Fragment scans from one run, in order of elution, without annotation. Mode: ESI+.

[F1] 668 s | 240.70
84.959 (9) 85.971 (11)
100.074 (5) 120.079 (8)
130.960 (4) 148.961 (74)
149.961 (13) 150.957 (14)
153.892 (4) 162.970 (5)
163.984 (100) 164.983 (12)
165.981 (15) 168.914 (8)
174.005 (7) 196.061 (34)
218.032 (24)

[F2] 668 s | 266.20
58.065 (55) 79.020 (21)
100.075 (14) 101.949 (42)
101.997 (22) 117.020 (100)
118.021 (16) 118.924 (28)
123.115 (25) 133.946 (44)
134.939 (51) 136.936 (15)
136.951 (19) 165.958 (26)
179.961 (24) 180.980 (74)
182.979 (16) 195.946 (17)
196.061 (81) 196.976 (23)
249.979 (18) 258.168 (50)

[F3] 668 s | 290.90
70.065 (23) 72.080 (52)
86.096 (29) 116.069 (48)
118.922 (15) 120.080 (100)
133.947 (28) 134.941 (14)
135.946 (18) 136.072 (28)
136.919 (27) 136.966 (30)
138.914 (13) 138.963 (13)
143.116 (58) 148.970 (22)
151.941 (20) 152.053 (13)
191.117 (18) 196.062 (53)
218.033 (67) 229.153 (18)

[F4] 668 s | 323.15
70.065 (68) 72.080 (20)
86.096 (31) 116.070 (67)
120.079 (31) 132.080 (20)
152.943 (20) 163.984 (24)
166.084 (17) 170.914 (12)
171.147 (11) 179.963 (19)
183.147 (18) 196.061 (36)
211.143 (20) 213.122 (100)
214.125 (14) 218.030 (16)
229.151 (11) 234.008 (15)
249.979 (12) 251.981 (17)

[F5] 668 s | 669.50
86.096 (13) 116.069 (24)
120.080 (15) 136.066 (8)
147.074 (12) 152.055 (8)
166.084 (9) 196.062 (100)
207.110 (31) 216.094 (10)
218.039 (21) 229.152 (58)
234.015 (37) 235.104 (8)
253.115 (16) 368.139 (11)
391.115 (12) 413.085 (24)
424.204 (12) 429.065 (15)
445.034 (9) 461.228 (22)

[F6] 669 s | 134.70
50.972 (38) 55.934 (10)
57.934 (12) 58.988 (100)
61.010 (9) 62.018 (8)
62.989 (93) 64.985 (8)
72.937 (25) 73.974 (15)
74.979 (37) 75.981 (14)
78.014 (11) 81.990 (34)
82.991 (63) 84.958 (12)
85.962 (11) 94.027 (14)
101.995 (12) 102.967 (16)
103.994 (8) 104.966 (10)

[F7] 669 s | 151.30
55.933 (17) 57.934 (36)
59.929 (18) 61.010 (9)
61.926 (6) 62.018 (6)
62.989 (11) 71.928 (6)
72.937 (100) 74.933 (10)
78.013 (4) 87.905 (21)
100.912 (5) 102.929 (24)
110.036 (4) 116.906 (5)
117.914 (6) 119.916 (5)
120.923 (5) 132.937 (8)
135.028 (15) 139.939 (6)

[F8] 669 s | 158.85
57.934 (7) 58.064 (7)
61.010 (12) 62.017 (6)
62.989 (5) 63.997 (57)
79.020 (100) 81.016 (6)
119.916 (7) 120.925 (5)

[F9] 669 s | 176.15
55.933 (13) 56.942 (18)
57.934 (10) 58.987 (7)
61.011 (9) 70.065 (8)
72.936 (19) 74.059 (23)
79.020 (28) 100.914 (6)
101.002 (100) 101.920 (19)
101.997 (8) 102.928 (15)
118.921 (5) 120.925 (8)
121.911 (7) 130.065 (17)
131.066 (4) 132.937 (7)
134.954 (60) 135.946 (6)

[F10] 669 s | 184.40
56.048 (6) 57.934 (5)
61.009 (4) 70.064 (6)
79.021 (16) 84.958 (8)
91.053 (4) 100.075 (5)
100.989 (5) 101.997 (5)
102.913 (8) 102.968 (12)
102.998 (4) 103.941 (8)
108.027 (11) 119.000 (13)
130.951 (25) 135.947 (5)
174.005 (100) 175.004 (10)
179.001 (4) 181.951 (4)

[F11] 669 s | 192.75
56.050 (15) 57.058 (4)
61.011 (6) 70.064 (24)
72.936 (7) 79.020 (7)
84.079 (4) 86.058 (5)
87.067 (6) 100.075 (100)
100.914 (9) 108.010 (6)
114.091 (31) 118.923 (10)
119.918 (7) 152.036 (16)
174.004 (6) 175.005 (5)
176.003 (9) 189.981 (17)

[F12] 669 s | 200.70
56.049 (15) 57.934 (41)
59.929 (18) 61.011 (10)
70.065 (28) 72.936 (16)
79.021 (29) 100.075 (89)
101.078 (51) 114.090 (12)
115.094 (15) 119.915 (41)
120.924 (47) 121.912 (16)
122.919 (17) 134.917 (10)
135.946 (100) 137.940 (30)
163.953 (17) 165.946 (12)
197.065 (69) 198.056 (66)

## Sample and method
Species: Brachypodium distachyon
Mass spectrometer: TripleTOF 6600
Preparation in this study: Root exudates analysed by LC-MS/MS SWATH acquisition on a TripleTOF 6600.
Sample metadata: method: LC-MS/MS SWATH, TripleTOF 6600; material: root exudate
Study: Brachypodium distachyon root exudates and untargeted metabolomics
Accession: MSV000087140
